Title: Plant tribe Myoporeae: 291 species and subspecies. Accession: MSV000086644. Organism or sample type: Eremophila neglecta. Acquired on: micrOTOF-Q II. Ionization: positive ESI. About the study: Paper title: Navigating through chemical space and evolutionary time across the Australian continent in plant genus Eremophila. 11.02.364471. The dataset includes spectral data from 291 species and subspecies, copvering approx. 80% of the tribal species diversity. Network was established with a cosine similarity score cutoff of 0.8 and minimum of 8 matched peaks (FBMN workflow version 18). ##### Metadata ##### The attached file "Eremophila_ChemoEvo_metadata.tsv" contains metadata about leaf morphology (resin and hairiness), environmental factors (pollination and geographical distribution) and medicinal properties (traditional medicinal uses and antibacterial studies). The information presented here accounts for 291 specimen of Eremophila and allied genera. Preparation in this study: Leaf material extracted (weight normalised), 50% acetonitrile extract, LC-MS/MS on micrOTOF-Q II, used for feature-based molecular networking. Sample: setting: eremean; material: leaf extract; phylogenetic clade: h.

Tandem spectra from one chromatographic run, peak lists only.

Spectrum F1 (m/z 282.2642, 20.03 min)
69.070	9999
71.085	2815
81.071	3855
83.085	9989
95.085	5283
97.064	2719
97.100	6728
100.076	4431
114.092	3008
135.116	3054

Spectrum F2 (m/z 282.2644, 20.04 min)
69.068	9325
71.085	4314
81.070	4101
83.085	9999
86.060	2805
95.083	3938
97.064	2798
97.101	8627
100.075	4379
114.090	3364

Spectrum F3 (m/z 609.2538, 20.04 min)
259.218	5418
265.271	4349
281.224	3816
282.277	9999
568.825	4045
591.276	5266

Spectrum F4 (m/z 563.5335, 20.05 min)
69.068	539
85.100	529
91.062	591
265.248	2165
266.247	695
282.276	9999
283.279	3047

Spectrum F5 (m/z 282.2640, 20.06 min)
69.070	6630
71.086	2082
81.070	2015
83.085	9999
95.085	2632
97.102	5268
100.076	3066
111.115	1813
114.091	2790
121.105	1981

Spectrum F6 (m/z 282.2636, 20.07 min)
69.069	8905
71.084	2600
81.070	3466
83.086	9999
93.070	2588
95.084	3911
97.067	3056
97.102	7118
100.076	4650
114.090	2822

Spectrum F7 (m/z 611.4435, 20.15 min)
82.068	756
259.201	781
333.242	1386
335.260	1134
336.253	706
591.259	1361
592.255	1423
593.447	832
594.427	680
609.264	9999

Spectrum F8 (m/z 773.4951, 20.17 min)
149.135	1147
259.202	1804
333.240	1017
335.256	2998
336.253	712
611.459	9999
612.468	3293
613.469	953
737.473	712
755.504	749

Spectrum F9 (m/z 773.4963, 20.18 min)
259.203	2634
261.213	641
333.253	1239
335.258	2790
336.258	648
611.462	9999
612.478	4108
613.475	1071
756.515	685
773.506	1662

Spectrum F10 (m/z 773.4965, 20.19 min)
184.066	840
259.206	2394
261.219	818
333.241	1992
335.251	4045
336.268	1189
611.463	9999
612.462	5209
613.466	1167
755.491	959

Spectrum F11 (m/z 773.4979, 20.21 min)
241.188	733
259.209	1144
261.230	668
333.237	2193
335.259	3225
336.262	1025
611.462	9999
612.460	4177
613.482	1186
755.504	662

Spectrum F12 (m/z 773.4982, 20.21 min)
259.206	2091
261.226	712
333.241	1578
335.257	2583
336.257	970
611.466	9999
612.471	4309
613.461	931
756.560	609
773.508	1384

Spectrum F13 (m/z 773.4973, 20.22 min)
259.205	4065
261.215	1208
333.246	2149
335.258	3894
336.265	1916
441.337	1051
611.460	9999
612.464	5639
613.494	1188
755.498	954

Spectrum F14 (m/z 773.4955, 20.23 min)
259.207	2842
333.241	1929
333.288	643
335.257	3242
336.259	929
594.452	518
611.465	9999
612.476	3840
613.476	1205
755.498	1226

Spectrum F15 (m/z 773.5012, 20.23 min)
257.190	1005
259.205	2491
333.242	1601
335.253	3764
336.256	1150
593.451	992
611.469	9999
612.475	4768
613.483	814
755.493	915

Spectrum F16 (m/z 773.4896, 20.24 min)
259.204	2585
260.202	597
261.221	1532
333.240	1797
335.255	4628
336.264	1483
593.456	683
611.463	9999
612.467	3667
613.473	892

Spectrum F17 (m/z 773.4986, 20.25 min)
241.189	1107
259.206	2267
260.225	650
333.239	1980
335.257	2120
593.453	954
611.468	9999
612.466	4453
613.464	931
719.458	621

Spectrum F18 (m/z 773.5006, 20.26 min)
107.084	741
257.186	895
259.203	3764
333.241	2842
335.257	2903
336.255	1017
337.257	929
611.465	9999
612.465	4943
613.468	1225

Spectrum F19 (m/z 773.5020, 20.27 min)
184.071	831
241.196	1106
259.204	4240
261.218	785
333.238	1701
335.255	3620
611.467	9999
612.464	4245
613.471	1559
755.482	648

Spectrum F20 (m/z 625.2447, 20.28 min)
335.249	3074
538.261	2605
538.311	3229
539.284	4012
566.262	5105
594.273	2916
607.250	5310
608.263	9999
609.266	6770
609.398	2655

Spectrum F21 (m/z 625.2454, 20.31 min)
536.227	3952
538.259	7847
539.249	3234
565.245	4613
566.247	4701
607.257	5302
608.271	9999
608.389	2784
609.301	2844
610.240	2036

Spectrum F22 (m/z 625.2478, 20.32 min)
536.240	2796
538.261	6801
539.256	2986
565.247	6281
566.241	3151
581.268	2204
607.249	2322
608.262	9999
608.354	1966
609.251	2678

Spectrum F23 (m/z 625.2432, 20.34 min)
335.258	2854
521.258	2157
536.310	1977
538.260	5974
539.258	2178
565.246	4898
566.240	2426
607.264	3571
608.246	9999
609.274	3145

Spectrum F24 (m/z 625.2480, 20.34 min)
538.263	3331
539.275	3028
565.241	5060
565.315	2363
566.247	3422
607.247	3816
607.322	2968
608.257	9999
609.258	4909
609.456	2937

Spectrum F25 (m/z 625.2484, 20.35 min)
503.252	2938
536.246	3475
538.268	5984
565.234	4230
566.261	3119
581.256	3334
607.261	3046
608.262	9999
609.263	7923
609.466	2545

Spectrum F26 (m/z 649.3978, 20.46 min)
229.153	1590
271.208	1579
299.197	2348
300.205	1352
315.195	6083
316.198	1742
333.208	3527
631.396	9999
632.403	3117
633.406	1537

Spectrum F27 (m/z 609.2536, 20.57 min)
275.206	5100
283.192	5300
301.214	5999
302.207	5999
550.218	6200
591.274	9999
592.260	6100

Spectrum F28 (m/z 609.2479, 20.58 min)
173.110	3231
229.155	2969
267.176	2864
283.206	6565
283.248	3124
299.210	4270
342.979	3437
591.254	9999
591.508	3073
592.275	3489

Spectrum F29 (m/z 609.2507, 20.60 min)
272.233	954
299.188	2297
531.242	1820
550.251	1131
558.852	936
559.235	1025
577.255	2315
591.267	9999
592.258	4488
593.260	901

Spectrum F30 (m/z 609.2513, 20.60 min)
299.200	1284
531.227	1318
555.382	521
559.229	1008
559.315	756
560.227	646
577.263	738
591.261	9999
592.257	3845
593.248	705

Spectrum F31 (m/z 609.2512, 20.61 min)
299.197	585
515.246	536
531.245	1469
532.267	701
550.265	938
559.217	950
591.259	9999
591.451	488
592.258	4193
593.292	646

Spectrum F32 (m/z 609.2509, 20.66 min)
531.240	909
559.232	692
591.257	9999
592.258	3334
593.261	659

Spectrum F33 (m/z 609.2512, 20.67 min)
531.235	1184
559.233	1015
591.256	9999
592.260	4120
593.265	626

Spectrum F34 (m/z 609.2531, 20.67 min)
531.237	1267
559.224	837
591.257	9999
592.264	3162
593.256	791

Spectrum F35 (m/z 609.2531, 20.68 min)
531.231	884
559.229	636
591.256	9999
592.259	3551
593.264	573

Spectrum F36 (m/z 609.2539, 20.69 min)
531.241	1190
550.256	546
559.241	586
591.256	9999
592.260	3516

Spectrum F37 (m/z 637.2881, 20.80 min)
299.176	850
393.084	1947
470.132	788
525.176	1344
526.184	881
581.244	9999
582.258	2812

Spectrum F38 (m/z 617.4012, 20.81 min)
189.104	581
281.191	666
283.211	2634
284.207	550
299.209	651
543.342	1758
581.401	1332
599.410	9999
600.415	4848
601.417	806

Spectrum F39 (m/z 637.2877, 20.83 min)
109.100	491
337.019	599
393.090	628
525.178	1374
581.240	9999
581.594	530
582.244	5003
582.354	1236
583.197	559
583.265	1266

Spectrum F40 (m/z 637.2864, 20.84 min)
173.091	536
216.181	613
337.038	657
380.206	646
393.078	1226
525.182	788
581.244	9999
582.238	3636
583.257	1008
627.996	580

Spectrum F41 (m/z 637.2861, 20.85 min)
337.001	866
393.078	940
481.187	761
525.179	2373
581.249	9999
581.619	761
582.241	6719

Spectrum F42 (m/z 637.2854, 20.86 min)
147.125	1024
337.026	771
340.056	651
393.075	864
525.172	917
581.238	9999
582.245	4081
582.327	1595
583.241	984
635.391	904

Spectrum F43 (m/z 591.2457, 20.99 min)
135.119	5650
483.472	5325
531.237	5432
589.248	9999

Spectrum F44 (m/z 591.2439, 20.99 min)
463.295	7176
589.237	9999
589.356	7823

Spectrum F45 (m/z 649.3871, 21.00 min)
271.199	1363
297.196	1288
299.202	3852
315.196	9857
316.196	3225
333.201	5131
613.389	1104
631.399	9999
632.401	4643
633.389	1797

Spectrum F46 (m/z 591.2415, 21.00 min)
251.119	8951
315.193	9999
589.224	7461
589.308	9254

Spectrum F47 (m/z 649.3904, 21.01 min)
229.157	1653
271.210	2737
299.200	2390
315.196	9999
316.203	2951
333.204	4052
613.386	1699
631.391	9355
632.396	5629
633.404	1980

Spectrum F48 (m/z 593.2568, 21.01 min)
190.165	833
489.216	918
591.257	9999

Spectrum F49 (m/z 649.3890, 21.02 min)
205.085	1333
271.207	1697
299.202	3012
315.197	8554
316.202	2337
333.200	4541
334.203	1291
613.382	2834
631.396	9999
632.406	4895

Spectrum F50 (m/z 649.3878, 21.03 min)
205.084	1525
229.165	1185
271.205	1455
299.204	3283
315.196	9213
316.194	1280
333.208	4016
613.387	1045
631.405	9999
632.416	3772

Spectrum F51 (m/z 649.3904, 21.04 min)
259.133	1843
271.206	1764
299.199	3657
315.194	6821
316.197	2474
333.202	5952
613.375	1593
631.393	9999
632.389	4038
633.392	1212

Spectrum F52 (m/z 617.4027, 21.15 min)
227.141	796
227.182	673
283.207	2176
284.210	867
543.347	1407
544.424	726
581.436	876
599.406	9999
600.404	4177
601.400	903

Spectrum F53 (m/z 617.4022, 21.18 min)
183.103	455
281.205	428
283.207	1628
543.349	1338
543.419	461
544.351	685
581.392	613
599.406	9999
600.421	3315
601.412	1279

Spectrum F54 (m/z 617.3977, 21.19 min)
109.100	515
227.140	984
283.209	2066
284.204	628
471.274	545
543.350	1787
544.353	583
599.411	9999
600.406	4245
601.411	969

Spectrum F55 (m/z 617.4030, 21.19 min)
227.145	967
241.191	579
283.209	2927
299.211	639
543.319	613
543.365	768
581.393	630
599.409	9999
600.407	4377
601.410	829

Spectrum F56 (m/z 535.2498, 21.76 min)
175.105	9999
333.337	8945
507.260	8596

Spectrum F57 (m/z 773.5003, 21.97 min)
259.203	2737
260.202	956
333.239	1050
335.258	2090
336.262	834
593.464	675
611.462	9999
612.468	5649
613.461	1621
756.494	684

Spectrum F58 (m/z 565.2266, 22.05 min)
85.112	4951
123.128	4761
341.282	5714
489.407	4951
503.230	9999
504.236	5048

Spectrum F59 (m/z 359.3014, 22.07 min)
71.085	9999
81.070	5927
83.086	2815
85.102	9272
95.086	9423
97.102	4790
99.118	3095
109.100	5190
123.116	2049
267.270	2304

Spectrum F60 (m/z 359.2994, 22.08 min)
71.086	9999
81.070	5361
83.086	3776
85.102	8300
95.086	7499
97.101	2978
109.099	4497
111.117	2275
123.116	2622
341.300	2178

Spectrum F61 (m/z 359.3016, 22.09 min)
69.069	2010
71.085	9999
81.069	4638
83.087	2024
85.101	7284
95.085	6181
97.101	2268
99.119	1716
109.101	3337
341.312	2741

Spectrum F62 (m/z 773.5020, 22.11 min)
259.209	1941
261.222	719
333.245	1732
335.255	2065
593.444	690
611.464	9999
612.470	4370
613.453	640
755.510	657
773.508	1590

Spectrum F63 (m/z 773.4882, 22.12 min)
241.199	696
259.203	2688
260.208	748
261.220	615
333.242	1116
335.264	1824
593.448	834
611.468	9999
612.462	4199
613.455	920

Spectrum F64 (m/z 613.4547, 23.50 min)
95.088	2412
121.100	2784
135.120	2971
261.224	2506
335.256	9999
336.262	3062
337.275	5869
521.426	2482
595.475	3968
596.461	2482

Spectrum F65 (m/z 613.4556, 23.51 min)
81.067	5224
121.100	4353
149.130	2492
259.206	4682
261.225	3572
333.247	2793
335.257	9999
337.273	3062
595.471	6095
596.472	3423

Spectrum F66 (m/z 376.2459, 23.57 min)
208.145	3099
292.202	7544
293.194	7779
302.185	9999

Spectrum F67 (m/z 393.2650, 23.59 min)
302.187	523
376.256	9999
377.258	2502
378.257	660

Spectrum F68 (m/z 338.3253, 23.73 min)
69.069	6264
71.085	3728
81.071	3061
83.087	7353
95.086	3359
97.100	9999
100.075	5297
111.117	3838
125.096	3132
149.130	3230

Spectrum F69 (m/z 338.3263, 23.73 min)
69.070	8412
71.085	3701
81.070	3032
83.085	9999
85.100	3015
95.085	4206
97.101	6967
100.076	3127
111.114	3506
114.093	3325

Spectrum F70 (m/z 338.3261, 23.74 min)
69.070	9999
71.084	3657
83.086	7929
85.101	3435
95.086	4047
97.065	3879
97.102	9193
114.090	5073
121.100	3838
135.117	3457

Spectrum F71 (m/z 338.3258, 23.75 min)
69.070	8012
81.069	4785
83.086	9999
85.101	3662
95.085	5375
97.103	7406
100.076	3952
111.116	4223
128.105	3681
135.116	3908

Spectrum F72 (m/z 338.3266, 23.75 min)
69.069	6064
71.085	2993
81.070	2925
83.084	9999
95.085	3598
97.101	8090
100.075	3071
111.117	3847
114.091	3823
135.118	3081

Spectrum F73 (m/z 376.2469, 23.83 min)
223.150	4381
257.171	4381
275.183	3560
292.210	6369
293.184	9999
294.187	3356
302.188	8147
358.254	3424

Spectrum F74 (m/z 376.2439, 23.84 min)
209.122	4014
292.208	5326
293.185	5839
302.188	9999
303.194	4597

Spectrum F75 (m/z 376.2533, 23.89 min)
189.113	3067
210.122	3374
293.183	6316
302.181	9999

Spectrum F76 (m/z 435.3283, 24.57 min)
83.084	552
107.084	502
133.099	1388
151.113	594
161.095	1288
179.105	9999
180.119	828
197.117	493
257.239	502
376.259	585

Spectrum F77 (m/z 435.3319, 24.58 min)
93.067	760
107.086	781
109.097	551
133.104	1113
161.095	1727
162.098	635
179.107	9999
180.108	738
197.009	707
376.260	614

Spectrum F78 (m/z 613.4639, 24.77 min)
160.133	5770
259.206	9386
261.216	9999
317.289	6157
324.303	6309
333.241	9155
335.248	9081
337.273	9925
595.465	9851
596.492	6540

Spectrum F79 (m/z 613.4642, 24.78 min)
135.116	6368
175.146	5065
259.204	9035
317.250	5409
333.237	9999
334.288	5614
335.258	9720
337.269	5479
595.476	6573
596.489	6433

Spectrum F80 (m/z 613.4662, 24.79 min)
81.068	4530
109.095	6021
135.119	5083
259.202	9999
261.212	5582
261.256	4420
333.250	8841
335.256	7456
337.275	9393
596.484	4087

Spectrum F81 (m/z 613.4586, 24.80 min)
109.099	5997
123.114	4666
161.125	4531
231.224	5333
259.207	8993
261.219	7063
333.247	4865
335.266	9999
595.466	6196
595.538	5000

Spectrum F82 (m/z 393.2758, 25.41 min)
293.191	421
376.259	9999
377.264	2617
378.258	1119

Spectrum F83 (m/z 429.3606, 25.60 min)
71.085	887
85.101	857
163.115	1451
165.090	9999
166.093	897
177.090	1169
191.104	1683
205.126	1572
219.132	1623
233.147	907

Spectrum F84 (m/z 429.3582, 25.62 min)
69.068	584
71.088	683
149.098	705
163.107	980
164.121	738
165.091	9999
166.091	1135
177.092	1256
191.105	2125
205.124	1267

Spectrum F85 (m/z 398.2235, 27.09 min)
398.241	9999
